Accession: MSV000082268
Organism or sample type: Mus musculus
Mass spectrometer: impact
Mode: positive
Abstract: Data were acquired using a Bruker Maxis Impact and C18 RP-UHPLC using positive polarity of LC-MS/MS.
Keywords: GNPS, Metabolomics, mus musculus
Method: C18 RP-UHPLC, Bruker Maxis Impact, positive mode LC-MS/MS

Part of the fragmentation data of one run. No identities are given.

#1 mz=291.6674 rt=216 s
• 70.0634 = 4
• 86.0941 = 6
• 103.0507 = 9
• 112.0834 = 11
• 115.0838 = 4
• 120.0774 = 100
• 121.0808 = 9
• 125.0673 = 2
• 138.0608 = 3
• 140.0785 = 3
• 143.0764 = 3
• 157.1048 = 2
• 166.0823 = 4
• 175.1152 = 3
• 183.1437 = 4
• 185.0990 = 11
• 194.1129 = 8
• 211.1378 = 8
• 217.1278 = 4
• 236.1337 = 2
• 253.1600 = 39
• 254.1643 = 5
• 259.1493 = 12
• 270.1857 = 6
• 276.1766 = 2

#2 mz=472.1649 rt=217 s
• 84.0421 = 10
• 112.0361 = 14
• 129.0622 = 6
• 130.0462 = 100
• 131.0490 = 7
• 135.0766 = 3
• 145.0573 = 2
• 147.0727 = 3
• 163.0714 = 33
• 164.0784 = 21
• 165.0827 = 3
• 167.0122 = 6
• 177.0286 = 6
• 179.0465 = 3
• 195.0786 = 3
• 197.0584 = 71
• 198.0617 = 9
• 199.0572 = 3
• 223.0735 = 40
• 224.0767 = 6
• 240.0997 = 26
• 241.1021 = 4
• 251.0684 = 12
• 306.1085 = 15
• 307.1124 = 3
• 326.0975 = 3
• 334.1032 = 2
• 343.1251 = 15
• 344.1280 = 3
• 397.1340 = 12
• 398.1363 = 3
• 472.1649 = 3

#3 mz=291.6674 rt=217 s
• 70.0635 = 7
• 86.0943 = 7
• 103.0511 = 11
• 112.0835 = 15
• 115.0840 = 3
• 120.0774 = 100
• 121.0803 = 8
• 138.0613 = 5
• 140.0778 = 2
• 143.0780 = 4
• 157.1049 = 3
• 166.0825 = 4
• 172.1075 = 3
• 183.1455 = 2
• 185.0980 = 12
• 194.1133 = 7
• 211.1383 = 8
• 217.1284 = 4
• 236.1344 = 4
• 242.1229 = 2
• 253.1605 = 38
• 254.1638 = 5
• 259.1492 = 9
• 260.1547 = 2
• 270.1871 = 5
• 276.1765 = 2

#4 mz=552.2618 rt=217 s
• 70.0635 = 3
• 84.0432 = 4
• 101.0678 = 6
• 119.0451 = 2
• 136.0719 = 100
• 137.0763 = 11
• 141.0620 = 4
• 147.0427 = 3
• 159.0724 = 3
• 165.0520 = 14
• 182.0764 = 18
• 183.0806 = 3
• 183.1438 = 22
• 197.1199 = 2
• 211.1389 = 14
• 212.0993 = 3
• 230.1061 = 3
• 247.1026 = 12
• 248.1052 = 3
• 254.1436 = 3
• 268.1587 = 16
• 269.1192 = 4
• 292.1230 = 8
• 293.1066 = 13
• 299.1327 = 58
• 300.1346 = 10
• 310.1311 = 2
• 327.1272 = 22
• 328.1292 = 6
• 351.1946 = 10
• 352.1979 = 3
• 369.2060 = 8
• 386.2280 = 3
• 426.1909 = 4
• 479.2532 = 2
• 497.2553 = 4

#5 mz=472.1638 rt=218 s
• 70.0627 = 3
• 84.0421 = 7
• 110.0667 = 7
• 112.0362 = 12
• 129.0578 = 4
• 129.0969 = 3
• 130.0458 = 100
• 131.0498 = 9
• 135.0767 = 7
• 163.0708 = 35
• 164.0778 = 18
• 166.0830 = 4
• 167.0123 = 8
• 177.0290 = 7
• 182.0243 = 5
• 183.1091 = 3
• 192.1012 = 4
• 195.0775 = 4
• 197.0584 = 62
• 198.0620 = 7
• 199.0679 = 3
• 223.0738 = 35
• 224.0776 = 4
• 226.1122 = 3
• 231.1171 = 6
• 238.0853 = 5
• 240.0998 = 27
• 241.1013 = 4
• 251.0698 = 8
• 252.0680 = 4
• 306.1091 = 12
• 326.0991 = 3
• 343.1247 = 13
• 382.2428 = 4
• 397.1360 = 9
• 422.2537 = 5

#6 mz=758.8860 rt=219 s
• 70.0640 = 10
• 86.0944 = 9
• 120.0775 = 8
• 129.0984 = 12
• 169.1292 = 100
• 170.1319 = 13
• 185.0900 = 5
• 185.1604 = 5
• 187.1391 = 7
• 197.1228 = 78
• 198.1267 = 12
• 199.1028 = 5
• 203.0979 = 7
• 213.0820 = 9
• 215.1322 = 6
• 217.1266 = 5
• 227.0986 = 6
• 228.1273 = 5
• 229.1127 = 6
• 231.0923 = 9
• 233.1440 = 15
• 298.1692 = 7
• 308.1515 = 5
• 326.1641 = 69
• 327.1655 = 11
• 344.1747 = 17
• 381.2035 = 9
• 586.2790 = 7
• 588.2936 = 8
• 596.3053 = 9
• 596.8125 = 7
• 642.8187 = 7
• 643.3176 = 7
• 693.3423 = 9
• 693.8391 = 8
• 758.8861 = 86

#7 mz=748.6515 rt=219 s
• 86.0941 = 38
• 101.0686 = 28
• 129.0968 = 27
• 130.0464 = 44
• 136.0730 = 34
• 147.0730 = 100
• 183.1445 = 31
• 197.1238 = 18
• 198.1183 = 16
• 200.0985 = 41
• 201.0818 = 41
• 201.1180 = 27
• 211.1383 = 46
• 216.1284 = 11
• 218.1096 = 23
• 226.1132 = 36
• 233.1234 = 59
• 260.1549 = 69
• 261.1157 = 43
• 284.1159 = 14
• 354.2045 = 22
• 356.1844 = 11
• 374.1964 = 19
• 424.1757 = 32
• 425.2400 = 19
• 439.7294 = 11
• 495.2111 = 30
• 524.3060 = 19
• 623.3077 = 15
• 625.3268 = 29
• 625.6575 = 13
• 663.3516 = 17
• 663.6943 = 12
• 706.3392 = 18
• 744.3922 = 13

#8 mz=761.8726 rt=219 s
• 70.0631 = 9
• 120.0773 = 8
• 129.0985 = 12
• 169.1290 = 100
• 170.1326 = 11
• 197.1233 = 88
• 198.1260 = 8
• 201.1205 = 6
• 203.0981 = 8
• 213.0836 = 6
• 215.1349 = 10
• 216.0933 = 6
• 217.1298 = 9
• 227.0949 = 6
• 229.1083 = 6
• 231.0926 = 9
• 233.1445 = 18
• 245.1207 = 8
• 268.1586 = 6
• 298.1691 = 7
• 308.1561 = 6
• 326.1628 = 81
• 327.1674 = 15
• 344.1731 = 26
• 345.1799 = 6
• 586.2760 = 11
• 588.2889 = 7
• 596.3096 = 12
• 596.8096 = 8
• 643.3144 = 7
• 660.8339 = 6
• 693.3380 = 7
• 717.4056 = 6
• 758.8857 = 75
• 759.3881 = 65
• 759.8895 = 39

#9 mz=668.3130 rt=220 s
• 70.0634 = 4
• 120.0772 = 11
• 136.0716 = 17
• 199.1027 = 31
• 200.1052 = 4
• 227.0969 = 49
• 228.1000 = 6
• 243.1280 = 20
• 244.1312 = 3
• 245.1071 = 2
• 261.1379 = 10
• 283.1373 = 18
• 284.1407 = 3
• 311.1316 = 5
• 340.1785 = 5
• 358.1888 = 100
• 359.1920 = 20
• 360.1936 = 2
• 521.2480 = 4

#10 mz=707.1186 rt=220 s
• 84.0415 = 12
• 101.0683 = 12
• 105.0633 = 12
• 120.0774 = 62
• 129.0976 = 50
• 166.0818 = 100
• 167.0859 = 11
• 169.1293 = 9
• 183.1456 = 16
• 198.1199 = 15
• 211.1391 = 13
• 216.0930 = 31
• 216.1284 = 38
• 226.1125 = 45
• 237.1183 = 44
• 240.1307 = 10
• 303.1235 = 11
• 337.1767 = 10
• 347.1646 = 11
• 354.2056 = 27
• 370.7084 = 22
• 371.2088 = 10
• 425.2391 = 25
• 426.2495 = 10
• 431.2114 = 13
• 512.2714 = 9
• 524.3036 = 16
• 530.2830 = 34
• 632.3555 = 26
• 632.8613 = 24
• 633.3627 = 9
• 643.3619 = 31
• 644.3645 = 14
• 681.8920 = 29
• 682.3920 = 14
• 682.8922 = 12

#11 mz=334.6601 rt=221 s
• 70.0633 = 6
• 84.0410 = 14
• 86.0943 = 22
• 102.0515 = 9
• 103.0486 = 3
• 107.0463 = 9
• 119.0479 = 3
• 120.0780 = 72
• 121.0802 = 4
• 132.0972 = 7
• 136.0417 = 4
• 136.0716 = 100
• 137.0764 = 4
• 151.0043 = 3
• 197.1227 = 4
• 199.1031 = 11
• 227.0950 = 4
• 233.1232 = 3
• 283.1383 = 33
• 284.1418 = 4
• 294.1081 = 3
• 311.1328 = 9

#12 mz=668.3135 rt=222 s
• 70.0631 = 4
• 120.0774 = 14
• 136.0717 = 20
• 197.1237 = 2
• 199.1028 = 35
• 200.1061 = 4
• 227.0971 = 52
• 228.1004 = 6
• 243.1281 = 22
• 244.1313 = 3
• 245.1073 = 2
• 261.1378 = 10
• 283.1372 = 18
• 284.1404 = 4
• 311.1311 = 5
• 340.1785 = 6
• 358.1890 = 100
• 359.1921 = 19
• 360.1942 = 2
• 521.2485 = 4

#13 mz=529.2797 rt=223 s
• 70.0631 = 9
• 84.0420 = 18
• 84.0785 = 10
• 86.0939 = 14
• 101.0675 = 9
• 119.0451 = 8
• 120.0768 = 87
• 121.0795 = 9
• 123.0398 = 7
• 129.0982 = 52
• 136.0715 = 100
• 137.0745 = 12
• 147.0406 = 6
• 165.0500 = 36
• 182.0764 = 41
• 183.1440 = 31
• 197.1599 = 6
• 207.1075 = 19
• 211.1399 = 9
• 226.1131 = 14
• 235.1018 = 10
• 244.1229 = 21
• 247.1005 = 19
• 249.1538 = 7
• 292.1221 = 24
• 293.1060 = 19
• 331.1518 = 10
• 339.1926 = 8
• 444.2390 = 15
• 463.2484 = 6
• 478.2187 = 9
• 511.7738 = 10
• 512.2777 = 7
• 519.7893 = 7
• 520.2890 = 6
• 525.7730 = 6

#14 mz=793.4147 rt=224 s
• 86.0933 = 10
• 101.0686 = 18
• 120.0761 = 47
• 129.0986 = 37
• 136.0715 = 19
• 182.0754 = 19
• 183.1451 = 33
• 207.1091 = 12
• 211.1393 = 19
• 212.1422 = 10
• 226.1129 = 13
• 242.1413 = 10
• 244.1230 = 30
• 247.0985 = 16
• 292.1215 = 46
• 293.1062 = 62
• 310.1302 = 52
• 339.1965 = 35
• 478.2178 = 18
• 511.7771 = 17
• 520.2643 = 84
• 521.2627 = 26
• 525.7682 = 11
• 568.3149 = 18
• 568.8149 = 15
• 573.2885 = 11
• 582.3088 = 21
• 582.8160 = 13
• 591.3000 = 31
• 592.3040 = 12
• 634.3485 = 10
• 638.8506 = 13
• 662.3380 = 12
• 702.8807 = 14
• 703.3811 = 20
• 793.4128 = 100

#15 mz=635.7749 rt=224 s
• 86.0935 = 5
• 132.0776 = 7
• 136.0718 = 61
• 145.0572 = 6
• 146.0521 = 5
• 159.0859 = 23
• 160.0903 = 5
• 181.0925 = 22
• 185.0881 = 8
• 188.0648 = 100
• 189.0668 = 14
• 205.0916 = 45
• 206.0972 = 7
• 207.1043 = 5
• 224.0972 = 14
• 229.1095 = 9
• 242.1073 = 14
• 264.1276 = 6
• 275.0957 = 5
• 276.1284 = 12
• 285.1490 = 11
• 292.1216 = 33
• 299.1346 = 5
• 300.1486 = 11
• 313.1446 = 24
• 340.1483 = 5
• 350.1263 = 7
• 357.1606 = 7
• 411.1798 = 6
• 463.2014 = 5
• 513.1842 = 5
• 517.2266 = 18
• 518.2291 = 9
• 520.2299 = 7
• 563.2684 = 4
• 591.2618 = 10

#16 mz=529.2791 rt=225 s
• 70.0626 = 8
• 84.0419 = 15
• 84.0784 = 7
• 86.0931 = 11
• 91.0515 = 5
• 101.0673 = 10
• 119.0446 = 7
• 120.0772 = 76
• 121.0814 = 12
• 123.0407 = 7
• 129.0980 = 42
• 136.0714 = 100
• 137.0745 = 10
• 165.0501 = 31
• 181.1271 = 7
• 182.0760 = 39
• 183.1436 = 26
• 207.1080 = 14
• 211.1387 = 7
• 226.1119 = 13
• 235.1024 = 9
• 235.1395 = 6
• 244.1227 = 21
• 247.1005 = 11
• 292.1212 = 20
• 293.1052 = 15
• 313.1436 = 5
• 313.2170 = 5
• 331.1533 = 8
• 332.1136 = 5
• 339.1938 = 8
• 350.1232 = 6
• 444.2350 = 11
• 478.2183 = 10
• 511.7693 = 7
• 512.2759 = 5

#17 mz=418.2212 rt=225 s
• 84.0416 = 11
• 86.0937 = 13
• 102.0517 = 3
• 129.0612 = 5
• 132.0975 = 10
• 136.0710 = 100
• 137.0751 = 11
• 171.1073 = 6
• 193.0922 = 7
• 194.0982 = 2
• 197.1228 = 10
• 215.1348 = 3
• 221.0866 = 4
• 242.1416 = 5
• 243.1285 = 15
• 244.1278 = 2
• 249.1532 = 5
• 334.1690 = 10
• 335.1732 = 2

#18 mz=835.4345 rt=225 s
• 86.0943 = 7
• 136.0713 = 82
• 221.0856 = 7
• 240.0916 = 19
• 242.1436 = 16
• 243.1276 = 37
• 249.1520 = 7
• 258.1004 = 14
• 260.1537 = 30
• 277.1475 = 8
• 289.1484 = 6
• 334.1679 = 95
• 335.1704 = 19
• 354.1578 = 8
• 371.1826 = 26
• 372.1751 = 12
• 389.1950 = 25
• 406.1854 = 7
• 419.2563 = 22
• 420.2584 = 6
• 435.2128 = 9
• 445.1967 = 8
• 447.2484 = 17
• 448.2536 = 6
• 463.2071 = 22
• 464.2088 = 7
• 502.2744 = 10
• 548.2929 = 17
• 558.2775 = 7
• 576.2880 = 33
• 577.2906 = 11
• 593.3135 = 7
• 704.3416 = 28
• 705.3403 = 11
• 818.4158 = 6
• 835.4332 = 100

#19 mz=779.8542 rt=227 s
• 70.0634 = 7
• 120.0764 = 11
• 136.0712 = 33
• 157.0925 = 18
• 166.0815 = 14
• 167.0797 = 4
• 183.1445 = 11
• 185.0867 = 32
• 211.1386 = 9
• 217.0770 = 4
• 235.1372 = 30
• 236.1402 = 5
• 253.1114 = 22
• 254.1146 = 4
• 263.1316 = 14
• 264.1319 = 3
• 268.1575 = 9
• 269.1174 = 4
• 287.1276 = 4
• 332.1510 = 6
• 350.1621 = 100
• 351.1653 = 22
• 360.1821 = 5
• 369.2045 = 10
• 386.2299 = 4
• 421.1966 = 7
• 469.2637 = 3
• 479.2485 = 5
• 497.2596 = 15
• 498.2618 = 3
• 632.3264 = 4
• 637.2640 = 3
• 660.3154 = 8
• 661.3190 = 4
• 759.3792 = 4
• 761.3666 = 3

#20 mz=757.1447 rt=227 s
• 84.0420 = 12
• 101.0674 = 21
• 115.0836 = 8
• 120.0765 = 53
• 129.0979 = 19
• 155.0766 = 9
• 166.0813 = 100
• 167.0844 = 11
• 169.1276 = 11
• 173.1235 = 54
• 183.1426 = 10
• 198.1181 = 10
• 201.1180 = 29
• 216.0921 = 12
• 216.1282 = 10
• 226.1122 = 37
• 233.1239 = 8
• 237.1168 = 60
• 337.1780 = 8
• 347.1618 = 17
• 354.2037 = 39
• 355.2059 = 8
• 356.1842 = 9
• 365.1749 = 9
• 425.2398 = 21
• 470.7653 = 14
• 503.2318 = 10
• 524.3044 = 19
• 631.3250 = 9
• 643.3613 = 9
• 706.3396 = 10
• 730.3918 = 28
• 731.3922 = 9
• 732.4113 = 22
• 732.9124 = 15
• 733.4100 = 8

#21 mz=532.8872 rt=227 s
• 70.0635 = 9
• 86.0939 = 6
• 91.0511 = 3
• 119.0458 = 4
• 120.0763 = 12
• 129.0972 = 10
• 136.0707 = 100
• 137.0740 = 9
• 183.1447 = 11
• 185.0849 = 3
• 190.1203 = 3
• 203.0970 = 3
• 211.1376 = 3
• 235.1387 = 21
• 236.1412 = 6
• 263.1288 = 3
• 351.1435 = 4
• 356.1424 = 3
• 369.1473 = 3
• 377.6539 = 4
• 378.1502 = 4
• 386.6592 = 3
• 390.6607 = 5
• 399.6658 = 11
• 400.1769 = 3
• 400.6688 = 3
• 421.6793 = 7
• 435.6590 = 8
• 436.1523 = 5
• 436.6594 = 3
• 445.8485 = 3
• 449.1771 = 4
• 457.6701 = 8
• 458.1685 = 5
• 489.1669 = 4
• 527.1325 = 6

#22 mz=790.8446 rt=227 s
• 70.0625 = 14
• 86.0930 = 11
• 120.0768 = 14
• 129.0962 = 7
• 132.0986 = 8
• 136.0715 = 68
• 137.0746 = 10
• 157.0929 = 14
• 166.0823 = 12
• 183.1448 = 43
• 184.1491 = 8
• 185.0874 = 21
• 185.1595 = 7
• 197.1204 = 9
• 211.1401 = 13
• 215.1324 = 32
• 229.0927 = 8
• 235.1379 = 80
• 236.1378 = 19
• 243.1273 = 73
• 244.1294 = 11
• 253.1146 = 17
• 263.1325 = 34
• 268.1580 = 9
• 332.1521 = 7
• 350.1618 = 81
• 351.1647 = 15
• 356.2079 = 22
• 369.2056 = 8
• 443.1826 = 6
• 497.2548 = 10
• 650.7755 = 9
• 659.7840 = 100
• 660.2833 = 85
• 660.7837 = 33
• 661.2802 = 10

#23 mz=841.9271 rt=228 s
• 86.0937 = 66
• 129.0980 = 23
• 132.0960 = 11
• 201.1179 = 61
• 215.1343 = 35
• 229.1125 = 85
• 230.1172 = 11
• 242.1799 = 15
• 243.1275 = 42
• 245.1790 = 88
• 358.1512 = 100
• 359.1530 = 15
• 374.2176 = 13
• 399.1395 = 24
• 471.2328 = 36
• 598.2795 = 56
• 598.7816 = 33
• 599.2855 = 15
• 599.3192 = 16
• 640.8256 = 19
• 641.2665 = 20
• 641.3235 = 14
• 654.8172 = 33
• 655.3189 = 17
• 710.3287 = 11
• 719.3398 = 71
• 719.8401 = 49
• 720.3420 = 27
• 775.8752 = 29
• 776.3817 = 18
• 776.8802 = 11
• 797.4159 = 19
• 798.4154 = 12
• 838.4145 = 10
• 839.3519 = 15
• 841.9260 = 46

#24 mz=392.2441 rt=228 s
• 86.0937 = 15
• 103.0508 = 3
• 120.0769 = 100
• 121.0799 = 9
• 233.1583 = 21
• 234.1613 = 3
• 245.1789 = 6
• 261.1525 = 2

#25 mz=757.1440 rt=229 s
• 84.0405 = 8
• 101.0678 = 18
• 120.0766 = 50
• 129.0987 = 23
• 166.0809 = 100
• 167.0844 = 8
• 173.1232 = 45
• 183.1452 = 7
• 198.1200 = 10
• 201.1175 = 20
• 216.0909 = 11
• 216.1280 = 10
• 226.1133 = 30
• 237.1170 = 41
• 238.1157 = 7
• 337.1761 = 12
• 339.1933 = 7
• 347.1627 = 13
• 354.2029 = 30
• 355.2071 = 8
• 365.1737 = 9
• 422.2360 = 8
• 425.2394 = 22
• 470.7626 = 14
• 471.2667 = 8
• 503.2333 = 12
• 524.3035 = 20
• 525.3042 = 8
• 631.3242 = 10
• 706.3400 = 9
• 706.8452 = 11
• 730.3878 = 26
• 731.3939 = 11
• 732.4106 = 21
• 732.9114 = 13
• 733.4112 = 9

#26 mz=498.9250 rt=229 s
• 70.0617 = 6
• 72.0790 = 3
• 84.0793 = 4
• 103.0508 = 3
• 120.0765 = 100
• 121.0797 = 11
• 129.0984 = 26
• 130.0818 = 3
• 141.0986 = 13
• 147.1096 = 4
• 169.0922 = 17
• 186.1179 = 15
• 199.1013 = 17
• 217.1270 = 27
• 218.1303 = 5
• 219.1430 = 41
• 220.1465 = 7
• 227.0960 = 25
• 228.0992 = 3
• 240.1271 = 3
• 245.1210 = 10
• 247.1366 = 14
• 248.1397 = 3
• 258.1371 = 8
• 276.1483 = 5
• 298.1467 = 3
• 315.1576 = 3
• 316.1552 = 6
• 326.1614 = 11
• 333.1823 = 5
• 374.1631 = 4
• 404.2403 = 5
• 461.2578 = 12
• 462.2213 = 6
• 467.2443 = 8
• 467.7443 = 4

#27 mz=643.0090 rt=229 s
• 70.0628 = 8
• 86.0941 = 17
• 101.0684 = 11
• 127.0829 = 11
• 129.0982 = 10
• 136.0712 = 100
• 137.0753 = 8
• 155.0768 = 24
• 159.0884 = 9
• 175.1143 = 15
• 181.0922 = 19
• 183.1439 = 33
• 186.0829 = 8
• 211.1381 = 21
• 233.1576 = 8
• 240.1618 = 12
• 249.1522 = 60
• 250.1560 = 12
• 256.1372 = 8
• 266.1067 = 20
• 268.1570 = 26
• 277.1464 = 19
• 292.1199 = 13
• 303.2026 = 9
• 310.2032 = 12
• 339.2283 = 10
• 351.1935 = 35
• 367.2228 = 11
• 368.2218 = 8
• 379.1906 = 21
• 399.1572 = 8
• 464.7410 = 25
• 465.2435 = 13
• 478.2518 = 10
• 521.7628 = 8
• 530.3260 = 19

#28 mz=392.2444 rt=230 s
• 86.0937 = 16
• 103.0507 = 3
• 120.0770 = 100
• 121.0802 = 8
• 233.1587 = 15
• 234.1617 = 2
• 245.1793 = 4

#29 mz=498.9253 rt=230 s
• 70.0637 = 12
• 84.0778 = 3
• 120.0764 = 100
• 121.0801 = 11
• 129.0968 = 26
• 130.0820 = 4
• 130.0998 = 3
• 141.0978 = 14
• 169.0936 = 15
• 186.1154 = 11
• 199.1016 = 15
• 201.1185 = 4
• 205.0914 = 3
• 217.1266 = 29
• 218.1302 = 3
• 219.1423 = 40
• 220.1479 = 10
• 227.0964 = 29
• 228.0981 = 6
• 245.1209 = 8
• 247.1354 = 18
• 248.1405 = 4
• 258.1393 = 10
• 276.1467 = 7
• 296.1511 = 4
• 300.1635 = 4
• 315.1544 = 7
• 326.1635 = 7
• 327.1700 = 5
• 374.1612 = 4
• 404.2357 = 6
• 445.2333 = 3
• 461.2618 = 11
• 462.2218 = 6
• 467.2445 = 11
• 467.7459 = 4

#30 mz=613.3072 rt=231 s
• 70.0636 = 6
• 84.0782 = 5
• 120.0770 = 100
• 121.0790 = 8
• 129.0973 = 23
• 141.0981 = 14
• 148.0560 = 4
• 156.0702 = 4
• 169.0930 = 22
• 173.1238 = 19
• 186.1205 = 8
• 199.1023 = 12
• 201.1168 = 18
• 217.1277 = 30
• 218.1328 = 8
• 219.1431 = 73
• 220.1469 = 12
• 227.0957 = 37
• 240.1295 = 5
• 245.0704 = 5
• 245.1227 = 14
• 246.1240 = 4
• 247.1364 = 31
• 248.1384 = 8
• 262.0966 = 6
• 300.1851 = 4
• 315.1600 = 4
• 326.1640 = 17
• 333.1851 = 6
• 337.2134 = 5
• 374.1597 = 6
• 445.2266 = 6
• 471.2114 = 4
• 507.5813 = 4
• 520.2762 = 9
• 521.2792 = 4
